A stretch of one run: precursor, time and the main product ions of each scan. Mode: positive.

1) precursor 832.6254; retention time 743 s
very strong (50-100%): [832.6241]
strong (15-50%): [113.0195 202.0439 404.3546]
medium (4-15%): [81.0291 96.0185 112.0127 126.0274 138.0275 185.0399 234.0698 298.3427 301.0691 317.1371 388.3156 418.3698 460.3672 461.2983 480.2935 490.2693 494.3025 496.3121 508.2937 548.4022 653.5556 671.5688 713.5845 789.5458]

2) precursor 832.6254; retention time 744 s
very strong (50-100%): [832.6245]
weak (0-4%): [112.0119 147.0649 175.0945 384.2714 402.1797 563.0796 647.4429 761.5081 824.1986 825.8233]

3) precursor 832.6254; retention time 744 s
very strong (50-100%): [832.6248]
weak (0-4%): [144.9171 149.1293 181.1244 240.0597 393.2211 404.3524 405.3558 431.3106 479.2303 480.2881 597.4058 653.5629 671.5786 814.6050]

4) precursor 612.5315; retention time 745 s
very strong (50-100%): [612.5317]
weak (0-4%): [83.0843 89.0601 133.0842 274.2156 595.5162]

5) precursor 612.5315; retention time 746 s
very strong (50-100%): [612.5299]
medium (4-15%): [107.0848 133.0875 136.0720 164.1495 171.1178 281.2492 306.2765 349.3149]
weak (0-4%): [257.2418 303.1976 346.3077 363.3059 402.3303 416.3476 417.3520 594.5164]

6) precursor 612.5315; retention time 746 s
very strong (50-100%): [139.0536 162.0866 209.1286]
strong (15-50%): [52.9988 309.2973]
medium (4-15%): [138.0518 223.1261]

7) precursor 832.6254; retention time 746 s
very strong (50-100%): [832.6251]
medium (4-15%): [156.0378]
weak (0-4%): [121.1145 150.1032 533.2850 549.3412 678.4659 800.7639]

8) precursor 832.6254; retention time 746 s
very strong (50-100%): [832.6274]
weak (0-4%): [202.0474 308.1547 404.3431 418.3593 480.2929 561.4144 574.3398 789.5441]

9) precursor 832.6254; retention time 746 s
very strong (50-100%): [832.6274]
strong (15-50%): [96.0165 185.0404 307.1463 316.1373 404.3502 418.3589 480.2945 494.3036]
medium (4-15%): [108.0168 112.0122 183.0991 283.2335 419.1137 419.3678 475.4050 477.3074 495.3065 830.7964]
weak (0-4%): [83.0133 113.0207 481.7557 504.3029 670.5867 805.6289 830.9564]

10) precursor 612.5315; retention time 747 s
very strong (50-100%): [612.5306]
weak (0-4%): [415.2529 491.4449 610.3358]

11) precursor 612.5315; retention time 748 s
very strong (50-100%): [612.5316]
weak (0-4%): [133.0829 241.1920 285.2585 415.2536 416.3498 509.4737]

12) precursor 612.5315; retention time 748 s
very strong (50-100%): [612.5311]
strong (15-50%): [69.0686 89.0585 134.0587 138.0529 166.0815]
medium (4-15%): [71.0485 82.0642 111.0774 120.0405 177.1136 194.1135 232.1649 240.2317 346.2979 390.2966]
weak (0-4%): [275.2292 564.5031]

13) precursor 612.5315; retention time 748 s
very strong (50-100%): [108.0419 115.0584]
strong (15-50%): [55.0548 242.0539]
medium (4-15%): [214.0877]

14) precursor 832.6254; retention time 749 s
very strong (50-100%): [832.6248]
medium (4-15%): [123.0387 185.0389 201.0342 233.0968 419.3643]
weak (0-4%): [113.0192 294.2426 405.3536 492.3945 659.4849 818.8547]

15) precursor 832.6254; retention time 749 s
very strong (50-100%): [832.6284]
strong (15-50%): [135.0650 186.0445 404.3484 405.3510 474.3894 480.2907]
medium (4-15%): [82.0380 84.0176 109.1029 112.0147 113.0212 157.0452 185.0420 202.0385 203.0499 230.2442 482.2638 495.3144 559.2234 647.4388 654.5763 670.5690 671.5698 816.6156]
weak (0-4%): [418.3681 494.3011 556.4169]

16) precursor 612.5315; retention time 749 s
very strong (50-100%): [612.5317]
medium (4-15%): [87.0412 89.0591 133.0840]
weak (0-4%): [137.0941 177.1082 415.2514 499.3566 574.5539]

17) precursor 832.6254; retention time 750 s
very strong (50-100%): [832.6259]
medium (4-15%): [603.4919]
weak (0-4%): [418.9362 611.8757 635.2671 677.2133]

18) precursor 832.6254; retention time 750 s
very strong (50-100%): [832.6237]
medium (4-15%): [494.3020]
weak (0-4%): [88.0481 371.0829 405.3437 422.2293 649.5179 700.5151]

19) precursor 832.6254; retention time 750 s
very strong (50-100%): [832.6241]
strong (15-50%): [57.0696 112.0112 169.0424 185.0376 405.3602 418.3638 561.2545]
medium (4-15%): [136.0750 203.0568 273.0205 399.2445 403.1625 404.3394 419.3653 481.2936 494.3097 522.2991 652.5808 671.5699]
weak (0-4%): [387.1383 670.5687]

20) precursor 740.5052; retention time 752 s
very strong (50-100%): [740.5066]
strong (15-50%): [694.4985]
medium (4-15%): [295.0896 414.2274 448.3417 517.3835 597.4423 606.4294 636.4944 680.5199 683.4193 683.5323]
weak (0-4%): [183.0432 437.3563 489.3722 590.4918 627.4355 654.5046 669.7141 672.5316 673.5139 674.0647 682.4537 695.1325 695.4936 712.5268]

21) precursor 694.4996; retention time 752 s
very strong (50-100%): [694.5020]
medium (4-15%): [490.3541 597.4349 664.4868]
weak (0-4%): [504.3646 623.4967 637.4810 639.5047 650.4305 663.5485 665.4941]

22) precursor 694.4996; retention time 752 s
very strong (50-100%): [694.4966]
strong (15-50%): [254.1520]
medium (4-15%): [71.0838 80.9505 190.0939 258.1075 394.2977 396.2018 463.3346 473.3590 486.3460 529.3831 558.4299 582.4354 597.4250 623.4986 637.4722 664.4916 666.4986 678.4930]
weak (0-4%): [182.9590 398.2238 462.3700 518.3702 568.3900 621.4871 639.4723 679.5431]

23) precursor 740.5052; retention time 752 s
very strong (50-100%): [740.5026]
medium (4-15%): [111.1358 206.1490 449.3530 570.4633 586.4236 650.5018 694.5022 706.5322 710.5008]
weak (0-4%): [301.2701 504.3724 511.2716 517.3707 529.3973 534.4080 557.4113 599.4570 621.4869 629.3954 642.4189 653.4823 654.5121 670.4645 682.4813 696.5014 711.4976 723.5055]

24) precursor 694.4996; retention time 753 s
very strong (50-100%): [694.5007]
medium (4-15%): [199.1455 596.4214 637.4824 658.5038]
weak (0-4%): [474.3725 489.3877 505.3742 529.3763 530.3724 551.3701 569.4193 596.4708 620.4736 638.4776 639.4885 652.5388 668.5345]

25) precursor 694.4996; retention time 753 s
very strong (50-100%): [694.5054]
strong (15-50%): [71.0833 123.1150 343.1595 366.2059 393.2976 451.2991 489.3475 648.5023 676.4848 678.4750]
medium (4-15%): [81.0306 84.0792 111.9924 126.0265 246.1588 247.0891 303.2517 311.2922 321.1302 321.2728 356.2561 396.2137 413.1881 437.2922 598.4361 610.4479]
weak (0-4%): [651.5192]

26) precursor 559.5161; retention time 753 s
very strong (50-100%): [108.0794 276.2636 559.5113]
strong (15-50%): [69.0680 71.0869 81.0676 176.1530 284.2904]
medium (4-15%): [140.1708 256.2631 278.2815 294.2842]

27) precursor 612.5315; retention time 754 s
very strong (50-100%): [612.5320]
weak (0-4%): [133.0875 328.1992 415.2530 609.7956]

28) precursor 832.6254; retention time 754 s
very strong (50-100%): [832.6257]
medium (4-15%): [113.0208 320.0909 532.2822 734.4097]
weak (0-4%): [424.9611 563.3806 696.5239]

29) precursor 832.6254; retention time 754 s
very strong (50-100%): [832.6244]
medium (4-15%): [480.2962 578.5071 631.4494 801.4601]
weak (0-4%): [582.4100 618.4587 649.4668 671.5797 679.4786 720.5075 724.4961]

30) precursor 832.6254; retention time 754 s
very strong (50-100%): [832.6227]
strong (15-50%): [149.1357 161.0822 185.0402 404.3508 418.3600]
medium (4-15%): [83.0095 96.0179 110.0333 113.0208 240.2321 247.0878 311.2002 420.3751 424.3597 474.1672 494.3140 622.5463 671.5754]
weak (0-4%): [126.0243 480.2897 653.2872 807.5537]

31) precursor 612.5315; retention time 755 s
very strong (50-100%): [83.0290 311.2916]
strong (15-50%): [125.0429 176.1446 409.1506]
medium (4-15%): [314.2729]

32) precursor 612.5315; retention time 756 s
very strong (50-100%): [89.0597 612.5318]
strong (15-50%): [133.0871 136.0463 236.1659]
medium (4-15%): [95.0837 233.1702 237.1126 278.2061 316.2622]
weak (0-4%): [283.1773]

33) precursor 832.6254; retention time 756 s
very strong (50-100%): [832.6270]
weak (0-4%): [418.3678 601.3809 800.6381]

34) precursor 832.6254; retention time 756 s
very strong (50-100%): [832.6251]
medium (4-15%): [121.0989 418.3611 435.3251]
weak (0-4%): [636.4282 653.5671 653.5981 675.3556 703.4839 814.6094]

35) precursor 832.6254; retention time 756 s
very strong (50-100%): [832.6253]
strong (15-50%): [95.0840 97.0624 112.0133 113.0183 138.0519 203.0509 522.2921]
medium (4-15%): [67.0554 96.0118 178.1655 420.3411 474.3933 479.2899 504.2831 508.2816 525.2402 636.4417 714.5784 788.6656]
weak (0-4%): [93.0681 405.3497 418.3607]

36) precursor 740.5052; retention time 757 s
very strong (50-100%): [740.5053]
medium (4-15%): [310.2814 558.4113 631.4446 694.4940 695.5021 710.5163]
weak (0-4%): [428.2591 518.4077 558.4426 562.3748 588.4049 596.4266 610.4157 648.5002 653.4315 657.2100 682.4722 694.5334 706.5305 708.5149 711.5164]

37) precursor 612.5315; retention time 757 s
very strong (50-100%): [612.5310]
weak (0-4%): [89.0596 90.0634 254.1577 309.2751 415.2505]

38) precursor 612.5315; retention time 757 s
very strong (50-100%): [612.5299]
strong (15-50%): [73.0304 117.0716 149.0922 227.0868 230.1931 307.3056 321.2231 594.5145]
weak (0-4%): [150.1676 595.5239]

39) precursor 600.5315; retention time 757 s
very strong (50-100%): [600.5309]
strong (15-50%): [285.2220]
medium (4-15%): [85.1009 89.0581 123.0785 207.1031 218.1224 263.1632 342.2361 416.2603 572.4501]
weak (0-4%): [95.0836 109.0993 288.2321 288.2789 359.2565 372.2350 415.2473 417.2597 475.2281]

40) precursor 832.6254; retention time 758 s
very strong (50-100%): [832.6207]
medium (4-15%): [299.3494]
weak (0-4%): [480.2943 521.1164 788.5387]

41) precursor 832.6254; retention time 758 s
very strong (50-100%): [832.6253]
medium (4-15%): [523.9521]
weak (0-4%): [187.1523 460.3772 527.3706 548.3964 616.3917 664.4099 667.5665 696.5057 764.4534]

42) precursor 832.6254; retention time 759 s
very strong (50-100%): [832.6270]
weak (0-4%): [109.1025 700.0413]

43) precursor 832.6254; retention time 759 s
very strong (50-100%): [832.6255]
medium (4-15%): [174.9376 357.2378 615.5242]
weak (0-4%): [548.4421 603.4365]

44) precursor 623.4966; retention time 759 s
very strong (50-100%): [623.4991]
medium (4-15%): [227.1438 331.2406 523.3896 606.5759]
weak (0-4%): [473.2908]

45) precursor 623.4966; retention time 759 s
very strong (50-100%): [69.0696 389.1977]
strong (15-50%): [71.0870]
medium (4-15%): [145.1051 165.0910 226.1811]

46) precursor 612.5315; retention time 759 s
very strong (50-100%): [612.5308]
medium (4-15%): [89.0589 133.0842 177.1099 245.2229 415.2506]
weak (0-4%): [360.3243]

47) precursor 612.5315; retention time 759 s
very strong (50-100%): [166.9153 361.3281 361.3504 381.2466]
strong (15-50%): [612.5316]
medium (4-15%): [71.0485 520.5692 594.5321 595.5239]

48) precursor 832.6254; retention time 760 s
very strong (50-100%): [832.6224]
medium (4-15%): [172.0810]
weak (0-4%): [405.3511 632.3019 659.5010]

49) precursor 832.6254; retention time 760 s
very strong (50-100%): [832.6226]
medium (4-15%): [113.0173 144.9845 205.1233 221.8413 394.1898 396.1606 404.3503 582.4038 672.5860]
weak (0-4%): [197.9250 523.4035 538.2385 579.3620 789.6256 814.6090]

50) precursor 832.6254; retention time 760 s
very strong (50-100%): [832.6236]
strong (15-50%): [112.0112 157.0446 185.0399 203.0520 404.3457 418.3653 475.3803 480.2888 490.2706 815.6124]
medium (4-15%): [71.0837 95.0840 96.0181 405.3499 456.3750 494.3013 549.2996 652.5675]
weak (0-4%): [669.6137]

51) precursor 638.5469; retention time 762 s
very strong (50-100%): [638.5468]
medium (4-15%): [253.0783 607.2074 621.3723]
weak (0-4%): [536.3940 552.3580 605.3804]

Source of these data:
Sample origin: Tunicata
Mass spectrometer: 6545 Q-TOF LC/MS
Preparation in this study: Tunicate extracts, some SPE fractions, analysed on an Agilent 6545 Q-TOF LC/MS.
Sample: method: Agilent 6545 Q-TOF LC/MS; material: tunicate
Study: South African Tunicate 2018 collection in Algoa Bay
